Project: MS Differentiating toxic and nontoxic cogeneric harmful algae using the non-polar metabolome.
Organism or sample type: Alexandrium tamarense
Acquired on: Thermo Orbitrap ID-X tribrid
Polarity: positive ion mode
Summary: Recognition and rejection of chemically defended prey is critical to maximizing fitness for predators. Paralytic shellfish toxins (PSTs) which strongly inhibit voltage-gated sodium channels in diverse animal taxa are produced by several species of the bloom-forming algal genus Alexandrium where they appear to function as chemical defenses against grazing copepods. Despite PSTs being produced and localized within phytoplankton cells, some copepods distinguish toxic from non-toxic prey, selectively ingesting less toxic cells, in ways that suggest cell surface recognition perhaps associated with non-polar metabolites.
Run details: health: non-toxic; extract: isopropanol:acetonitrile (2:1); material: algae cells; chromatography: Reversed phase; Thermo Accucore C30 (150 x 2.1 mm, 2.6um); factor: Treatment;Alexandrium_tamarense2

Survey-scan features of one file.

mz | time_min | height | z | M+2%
806.687 | 6.69 | 1.5e6 | 1 | -
948.729 | 6.69 | 1.1e6 | 1 | -
798.661 | 6.69 | 1.0e6 | 1 | -
990.755 | 6.69 | 9.8e5 | 1 | -
911.617 | 6.69 | 9.4e5 | 1 | -
692.583 | 6.69 | 9.1e5 | - | -
1026.797 | 6.69 | 7.8e5 | 1 | 24
1112.870 | 6.69 | 7.7e5 | 1 | -
693.586 | 6.69 | 7.3e5 | - | -
784.624 | 6.69 | 7.1e5 | 1 | -
906.260 | 6.70 | 3.8e6 | 1 | 58
894.661 | 6.70 | 2.6e6 | 1 | 21
952.739 | 6.70 | 2.2e6 | - | -
910.692 | 6.70 | 2.0e6 | 1 | -
976.739 | 6.70 | 1.7e6 | 1 | -
994.722 | 6.70 | 1.3e6 | 1 | 32
740.640 | 6.70 | 1.0e6 | 1 | -
870.661 | 6.70 | 1.0e6 | - | -
887.616 | 6.70 | 1.0e6 | 1 | -
698.572 | 6.70 | 7.6e5 | 1 | -
806.630 | 6.72 | 2.2e6 | 1 | -
1502.984 | 6.72 | 9.7e5 | 1 | 32
1332.913 | 6.73 | 1.8e6 | 1 | 33
742.598 | 6.73 | 1.0e6 | 1 | -
975.676 | 6.73 | 1.0e6 | - | -
783.648 | 6.73 | 9.5e5 | - | -
680.703 | 6.73 | 9.1e5 | 1 | -
1777.356 | 6.73 | 8.6e5 | - | -
830.666 | 6.73 | 7.9e5 | 1 | -
593.598 | 6.74 | 2.1e6 | 1 | -
1799.290 | 6.74 | 1.7e6 | 1 | 74
1824.451 | 6.74 | 1.2e6 | 1 | 85
1289.864 | 6.74 | 7.7e5 | 1 | -
934.711 | 6.74 | 5.1e6 | 1 | -
1761.403 | 6.74 | 1.6e6 | 1 | 77
664.588 | 6.74 | 1.5e6 | 1 | -
173.448 | 6.74 | 1.2e6 | - | -
1787.419 | 6.74 | 7.8e5 | 1 | 74
695.581 | 6.74 | 7.6e5 | - | -
884.697 | 6.74 | 7.6e5 | 1 | -
909.551 | 6.74 | 7.5e5 | 1 | -
1047.818 | 6.74 | 7.3e5 | 1 | -
892.724 | 6.75 | 4.1e6 | 1 | 16
936.786 | 6.75 | 4.1e6 | 1 | 24
950.802 | 6.75 | 2.7e6 | 1 | 24
782.645 | 6.75 | 1.8e6 | - | -
962.802 | 6.75 | 1.7e6 | 1 | -
974.673 | 6.75 | 1.2e6 | - | -
173.449 | 6.75 | 1.1e6 | - | -
694.719 | 6.75 | 8.0e5 | - | -
881.706 | 6.76 | 4.4e6 | - | -
1382.929 | 6.76 | 3.3e6 | 1 | 49
976.818 | 6.76 | 1.4e6 | 1 | 28
1020.738 | 6.76 | 1.0e6 | 1 | -
1150.886 | 6.76 | 1.0e6 | 1 | -
1778.359 | 6.76 | 8.1e5 | - | -
802.656 | 6.76 | 7.2e5 | - | -
966.755 | 6.77 | 3.4e6 | 1 | 27
887.616 | 6.77 | 1.9e6 | 1 | -
804.672 | 6.77 | 1.8e6 | 1 | -
820.703 | 6.77 | 8.6e5 | 1 | -
906.740 | 6.78 | 1.6e6 | 1 | -
880.724 | 6.78 | 1.5e6 | 1 | -
1003.837 | 6.78 | 1.3e6 | - | -
950.781 | 6.78 | 1.1e6 | 1 | -
697.577 | 6.78 | 9.0e5 | - | -
974.781 | 6.78 | 8.7e5 | 1 | -
810.640 | 6.78 | 8.3e5 | - | -
978.755 | 6.79 | 3.3e6 | 1 | -
870.661 | 6.79 | 2.7e6 | 1 | -
988.818 | 6.79 | 2.2e6 | 1 | 46
900.729 | 6.79 | 2.2e6 | 1 | 18
719.559 | 6.79 | 1.5e6 | - | -
694.577 | 6.79 | 1.3e6 | - | -
909.737 | 6.79 | 1.1e6 | - | -
1847.320 | 6.79 | 8.0e5 | 1 | 56
844.645 | 6.79 | 7.9e5 | - | -
885.658 | 6.79 | 7.5e5 | - | -
960.708 | 6.80 | 4.7e6 | 1 | -
937.632 | 6.80 | 3.7e6 | 1 | -
992.771 | 6.80 | 1.9e6 | 1 | -
896.677 | 6.80 | 1.9e6 | 1 | 28
1282.898 | 6.80 | 1.8e6 | 1 | 25
1254.866 | 6.80 | 1.0e6 | 1 | -
792.606 | 6.80 | 9.4e5 | - | -
913.632 | 6.80 | 9.2e5 | 1 | -
1192.933 | 6.80 | 9.0e5 | 1 | -
974.744 | 6.80 | 8.6e5 | - | -
762.625 | 6.80 | 8.3e5 | - | -
740.640 | 6.80 | 8.0e5 | 1 | 61
1028.849 | 6.80 | 7.7e5 | 1 | -
917.579 | 6.81 | 2.7e6 | 1 | -
944.755 | 6.81 | 2.6e6 | 1 | 18
936.707 | 6.81 | 1.8e6 | 1 | -
1002.833 | 6.81 | 1.7e6 | - | -
976.796 | 6.81 | 1.5e6 | - | -
1014.833 | 6.81 | 1.5e6 | 1 | -
647.459 | 6.81 | 1.1e6 | 1 | -
988.739 | 6.81 | 1.0e6 | 1 | -
959.687 | 6.81 | 1.0e6 | 1 | -
834.652 | 6.81 | 8.8e5 | - | -
886.662 | 6.81 | 8.3e5 | - | -
688.588 | 6.81 | 8.2e5 | - | -
793.609 | 6.81 | 7.8e5 | - | -
914.745 | 6.82 | 2.8e6 | 1 | 28
822.719 | 6.82 | 1.3e6 | 1 | -
766.656 | 6.82 | 1.0e6 | 1 | -
808.645 | 6.82 | 9.1e5 | 1 | -
1170.818 | 6.83 | 3.1e6 | 1 | 28
950.744 | 6.83 | 2.6e6 | 1 | 20
1214.894 | 6.83 | 1.2e6 | 1 | -
1232.964 | 6.83 | 9.1e5 | 1 | -
808.703 | 6.83 | 8.3e5 | - | -
1064.849 | 6.83 | 8.2e5 | 1 | -
909.658 | 6.83 | 8.1e5 | 1 | -
633.451 | 6.83 | 7.9e5 | - | -
884.733 | 6.84 | 3.2e6 | 1 | 21
911.674 | 6.84 | 2.8e6 | 1 | 22
994.771 | 6.84 | 2.6e6 | 1 | 21
1149.758 | 6.84 | 1.8e6 | 1 | 23
936.677 | 6.84 | 1.8e6 | - | -
834.719 | 6.84 | 1.4e6 | - | -
977.800 | 6.84 | 1.2e6 | - | -
1006.807 | 6.84 | 1.1e6 | - | -
848.734 | 6.84 | 1.1e6 | 1 | -
668.583 | 6.84 | 7.3e5 | - | -
619.527 | 6.85 | 4.0e6 | 1 | -
764.640 | 6.85 | 3.7e6 | 1 | 70
1216.065 | 6.85 | 3.6e6 | 1 | 40
1211.110 | 6.85 | 2.8e6 | 1 | 38
640.588 | 6.85 | 2.5e6 | 1 | -
579.535 | 6.85 | 2.4e6 | 1 | -
624.593 | 6.85 | 1.9e6 | - | -
738.625 | 6.85 | 1.1e6 | 1 | -
1007.289 | 6.85 | 9.3e5 | 1 | 55
934.745 | 6.85 | 4.9e6 | 1 | 22
537.572 | 6.85 | 3.8e6 | 1 | -
889.632 | 6.85 | 3.2e6 | 1 | -
912.708 | 6.85 | 2.9e6 | 1 | 25
956.734 | 6.85 | 2.5e6 | 1 | -
1000.760 | 6.85 | 2.4e6 | 1 | 22
1070.787 | 6.85 | 2.3e6 | 1 | 26
834.682 | 6.85 | 1.9e6 | 1 | 19
624.677 | 6.85 | 1.8e6 | 1 | -
708.614 | 6.85 | 1.6e6 | 1 | -
954.776 | 6.85 | 1.3e6 | 1 | -
904.760 | 6.85 | 1.2e6 | 1 | -
1000.797 | 6.85 | 1.1e6 | 1 | -
886.713 | 6.85 | 8.3e5 | 1 | -
796.703 | 6.85 | 7.9e5 | - | -
1752.319 | 6.85 | 7.1e5 | - | -
940.739 | 6.85 | 7.1e5 | 1 | -
968.770 | 6.86 | 4.8e6 | 1 | 25
872.677 | 6.86 | 2.7e6 | 1 | 21
870.740 | 6.86 | 2.5e6 | 1 | 22
846.661 | 6.86 | 1.5e6 | 1 | -
638.692 | 6.86 | 1.0e6 | 1 | -
1026.776 | 6.86 | 8.8e5 | 1 | -
1080.844 | 6.87 | 1.1e6 | 1 | -
656.583 | 6.87 | 1.1e6 | 1 | -
1127.741 | 6.87 | 1.0e6 | 1 | -
770.687 | 6.87 | 8.6e5 | 1 | -
572.561 | 6.87 | 8.5e5 | - | -
1801.335 | 6.87 | 8.4e5 | 1 | 91
946.692 | 6.87 | 8.4e5 | 1 | -
758.630 | 6.88 | 3.0e6 | 1 | 16
1148.801 | 6.88 | 2.4e6 | 1 | 37
1147.821 | 6.88 | 1.2e6 | - | -
990.754 | 6.88 | 1.1e6 | 1 | -
690.603 | 6.88 | 1.1e6 | 1 | -
1851.350 | 6.88 | 9.0e5 | 1 | 99
900.766 | 6.88 | 8.5e5 | 1 | -
898.750 | 6.88 | 8.1e5 | - | -
939.647 | 6.89 | 3.7e6 | 1 | 24
916.739 | 6.89 | 3.6e6 | 1 | -
654.640 | 6.89 | 2.6e6 | 1 | -
1054.828 | 6.89 | 2.2e6 | 1 | 22
861.680 | 6.89 | 1.6e6 | - | -
1178.866 | 6.89 | 1.4e6 | 1 | 37
784.646 | 6.89 | 1.4e6 | 1 | -
960.765 | 6.89 | 1.4e6 | - | -
981.774 | 6.89 | 1.3e6 | - | -
806.687 | 6.89 | 1.1e6 | - | -
1750.307 | 6.89 | 1.0e6 | 1 | -
297.279 | 6.89 | 1.0e6 | - | -
1096.802 | 6.89 | 9.6e5 | 1 | -
876.729 | 6.89 | 8.6e5 | 1 | -
1308.913 | 6.89 | 8.1e5 | 1 | -
850.713 | 6.90 | 2.6e6 | 1 | 16
820.646 | 6.90 | 2.0e6 | 1 | 19
826.714 | 6.90 | 1.2e6 | 1 | 37
598.577 | 6.90 | 1.2e6 | - | -
1381.929 | 6.90 | 1.1e6 | 1 | 53
813.659 | 6.90 | 8.0e5 | - | -
858.661 | 6.91 | 4.3e6 | 1 | 13
1002.812 | 6.91 | 2.2e6 | 1 | -
837.601 | 6.91 | 1.3e6 | 1 | -
952.797 | 6.91 | 1.2e6 | 1 | -
812.656 | 6.91 | 8.5e5 | - | -
961.768 | 6.92 | 1.2e6 | 1 | -
